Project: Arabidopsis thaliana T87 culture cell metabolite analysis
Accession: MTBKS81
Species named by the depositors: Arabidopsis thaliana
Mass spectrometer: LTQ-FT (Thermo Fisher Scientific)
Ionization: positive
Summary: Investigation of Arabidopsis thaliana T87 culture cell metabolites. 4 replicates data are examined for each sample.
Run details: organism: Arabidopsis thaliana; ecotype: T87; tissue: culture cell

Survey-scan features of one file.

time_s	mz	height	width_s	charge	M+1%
2524	487.291	8.1e4	11	1	26
2531	670.402	6.2e4	12	1	33
2579	698.364	6.9e4	14	-	-
2579	1038.058	6.5e4	13	1	28
2580	339.696	9.4e4	14	2	35
2580	681.397	9.1e4	14	1	18
2580	517.338	8.2e4	13	-	-
2580	348.209	7.9e4	15	2	33
2581	679.402	8.8e4	6	-	-
2582	1357.778	2.9e5	9	1	76
2582	1339.768	7.2e4	11	1	97
2583	679.391	1.1e6	14	1	36
2583	696.418	9.3e5	15	1	38
2583	1379.760	4.5e5	11	1	78
2583	1374.805	4.5e5	11	1	78
2583	661.381	2.5e5	12	1	33
2583	355.285	7.3e4	11	1	31
2583	1377.254	6.5e4	8	1	41
2584	701.373	5.7e5	17	1	37
2584	499.327	9.5e4	10	-	-
2584	701.352	7.2e4	17	-	-
2636	696.418	8.3e5	13	1	37
2636	701.373	5.7e5	14	1	35
2636	517.338	1.1e5	13	1	34
2637	1374.805	2.2e5	10	1	78
2637	348.209	7.3e4	14	2	34
2638	1379.761	2.4e5	10	1	73
2638	1357.778	1.6e5	8	1	77
2638	679.391	6.5e5	12	1	34
2666	620.365	6.4e4	12	1	33
2694	672.418	6.8e4	13	1	31
2695	677.373	6.2e4	12	1	36
2764	537.304	3.1e5	18	-	-
2766	1051.617	6.8e5	12	1	64
2766	532.349	6.8e5	14	1	30
2766	1046.662	4.0e5	12	1	60
2766	497.312	3.2e5	13	1	30
2766	1029.637	2.7e5	10	1	58
2766	515.322	2.4e5	13	1	32
2766	353.269	1.4e5	14	1	26
2766	1051.574	9.2e4	12	1	55
2766	532.337	8.5e4	14	1	34
2766	525.809	8.0e4	12	2	58
2766	1011.626	6.5e4	7	1	59
2766	1046.619	6.0e4	10	1	55
2769	538.308	9.9e4	17	-	-
2807	515.322	2.7e5	10	1	28
2808	1046.662	2.2e5	10	1	66
2808	1029.637	9.9e4	8	1	65
2809	1051.618	5.0e5	11	1	59
2809	532.349	4.6e5	11	1	33
2809	537.304	3.1e5	14	1	28
2809	353.269	8.3e4	10	1	22
2809	1051.574	6.6e4	10	1	57
2809	532.337	6.2e4	11	1	26
2957	1055.649	7.5e4	10	1	67
2958	539.320	1.4e5	14	1	30
2958	534.365	1.3e5	14	1	31
